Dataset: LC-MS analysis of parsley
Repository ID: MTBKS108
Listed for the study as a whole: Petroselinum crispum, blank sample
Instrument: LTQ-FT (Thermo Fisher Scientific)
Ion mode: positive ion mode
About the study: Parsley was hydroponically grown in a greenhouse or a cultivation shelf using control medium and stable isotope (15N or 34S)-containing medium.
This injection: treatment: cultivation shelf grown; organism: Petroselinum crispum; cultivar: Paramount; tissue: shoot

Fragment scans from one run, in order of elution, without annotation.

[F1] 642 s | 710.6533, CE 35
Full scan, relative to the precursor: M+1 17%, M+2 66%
542.5720 ... 999
626.5479 ... 420
625.5002 ... 147
556.9891 ... 119
290.9296 ... 99
651.6031 ... 33
473.6514 ... 33

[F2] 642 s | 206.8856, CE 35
122.8215 ... 999

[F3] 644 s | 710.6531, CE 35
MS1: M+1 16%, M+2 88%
542.5034 ... 999
458.7559 ... 214
290.6856 ... 99
472.5521 ... 69
626.4369 ... 64
525.2024 ... 32

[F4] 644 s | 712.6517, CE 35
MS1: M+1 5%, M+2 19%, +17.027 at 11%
544.5071 ... 999
542.3900 ... 585
543.4814 ... 378
627.9320 ... 301
628.6049 ... 172
290.8587 ... 106
669.4523 ... 104

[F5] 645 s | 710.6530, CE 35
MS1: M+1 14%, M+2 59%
542.5753 ... 999
626.7520 ... 250
458.5242 ... 200
626.0776 ... 144
350.4160 ... 45

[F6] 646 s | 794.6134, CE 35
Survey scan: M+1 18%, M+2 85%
542.5801 ... 999
710.1861 ... 457
626.3376 ... 274
710.9330 ... 133
291.0045 ... 92
506.6952 ... 51
458.4165 ... 42

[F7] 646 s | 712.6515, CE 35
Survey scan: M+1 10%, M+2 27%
544.6134 ... 999
542.6657 ... 323
628.5076 ... 169
627.8325 ... 166
458.6855 ... 145
654.8748 ... 56

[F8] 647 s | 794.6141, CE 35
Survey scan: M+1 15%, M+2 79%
542.5771 ... 999
710.4016 ... 979
626.4675 ... 549
709.6133 ... 139
458.7026 ... 113
541.7864 ... 33

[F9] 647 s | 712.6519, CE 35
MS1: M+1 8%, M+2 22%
544.5404 ... 999
542.6446 ... 390
628.6030 ... 346
460.4368 ... 119
626.4982 ... 110
290.7972 ... 77
292.7032 ... 60
415.0398 ... 55
533.0523 ... 41
255.0225 ... 38

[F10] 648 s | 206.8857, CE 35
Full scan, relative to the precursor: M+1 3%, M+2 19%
122.8185 ... 999

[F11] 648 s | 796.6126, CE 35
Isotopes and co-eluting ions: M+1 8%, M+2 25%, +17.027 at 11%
712.5475 ... 999
628.3493 ... 890
544.3818 ... 431
458.5267 ... 246
542.4515 ... 153
565.7736 ... 56
461.4291 ... 44
626.3665 ... 44
709.9916 ... 39
713.1775 ... 32

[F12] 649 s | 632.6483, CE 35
548.5328 ... 999
464.6461 ... 315
380.8149 ... 92

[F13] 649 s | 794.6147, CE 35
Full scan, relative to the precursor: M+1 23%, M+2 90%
710.4045 ... 999
752.6008 ... 367
626.5278 ... 240
708.6074 ... 186
542.5797 ... 174
658.7498 ... 97
748.5230 ... 92
726.4980 ... 59
747.2565 ... 52

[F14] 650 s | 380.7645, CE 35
296.7653 ... 999

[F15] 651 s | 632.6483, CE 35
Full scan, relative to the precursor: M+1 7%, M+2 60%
548.5276 ... 999
464.7413 ... 334
380.7496 ... 71

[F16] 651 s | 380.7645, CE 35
296.7778 ... 999

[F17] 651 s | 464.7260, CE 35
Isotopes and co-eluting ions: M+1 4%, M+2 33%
380.7359 ... 999

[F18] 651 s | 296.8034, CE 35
212.8078 ... 999

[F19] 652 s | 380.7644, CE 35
296.7662 ... 999

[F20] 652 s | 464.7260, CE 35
380.7213 ... 999

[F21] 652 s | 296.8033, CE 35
212.7984 ... 999

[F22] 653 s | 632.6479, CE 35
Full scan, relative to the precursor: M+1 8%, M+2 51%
548.5373 ... 999
380.7184 ... 77

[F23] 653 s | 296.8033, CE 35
212.8088 ... 999

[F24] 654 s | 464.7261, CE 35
380.7396 ... 999

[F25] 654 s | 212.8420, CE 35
135.0381 ... 999
126.9630 ... 807
157.0984 ... 231
194.1238 ... 230

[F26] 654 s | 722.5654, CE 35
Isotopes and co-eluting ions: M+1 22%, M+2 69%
638.5613 ... 999
548.6895 ... 212
546.7273 ... 165
554.7658 ... 83
679.5706 ... 43

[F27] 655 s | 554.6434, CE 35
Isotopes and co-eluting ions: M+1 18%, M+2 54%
470.6530 ... 999
512.7700 ... 32

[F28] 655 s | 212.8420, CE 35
127.0358 ... 999

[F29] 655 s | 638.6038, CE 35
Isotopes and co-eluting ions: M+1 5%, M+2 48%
554.6328 ... 999

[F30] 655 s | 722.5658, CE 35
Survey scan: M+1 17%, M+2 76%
638.6916 ... 999
638.0711 ... 148
554.6812 ... 145
548.7903 ... 93
546.8055 ... 83
680.4571 ... 51
679.6475 ... 44

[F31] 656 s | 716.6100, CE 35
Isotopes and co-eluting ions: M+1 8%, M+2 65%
632.5494 ... 999
674.3301 ... 149
630.6561 ... 91
633.1780 ... 71
532.9156 ... 40
648.9052 ... 33
548.2286 ... 30

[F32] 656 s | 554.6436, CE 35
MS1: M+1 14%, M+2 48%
470.6664 ... 999
512.6514 ... 45

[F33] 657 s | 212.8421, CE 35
124.8145 ... 999

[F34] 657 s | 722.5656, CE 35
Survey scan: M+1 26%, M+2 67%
638.7236 ... 999
548.7347 ... 138
554.6590 ... 129
638.0875 ... 128
546.6910 ... 124
680.0377 ... 45
680.6714 ... 32

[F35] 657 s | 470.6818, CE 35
386.7289 ... 999

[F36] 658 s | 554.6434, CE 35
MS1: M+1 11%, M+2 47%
470.6516 ... 999
512.7256 ... 48

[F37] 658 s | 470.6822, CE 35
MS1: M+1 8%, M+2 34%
386.7621 ... 999

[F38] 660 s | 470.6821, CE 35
386.7632 ... 999

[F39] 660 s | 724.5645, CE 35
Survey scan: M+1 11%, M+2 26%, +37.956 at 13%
640.7397 ... 999
640.0938 ... 323
556.6027 ... 192
548.6983 ... 181
638.6324 ... 177
682.6981 ... 170
682.0494 ... 145
550.8545 ... 142
554.6462 ... 61
546.7930 ... 41

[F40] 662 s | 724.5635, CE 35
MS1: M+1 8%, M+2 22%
640.4927 ... 999
638.5569 ... 110
681.9318 ... 63
556.7388 ... 62
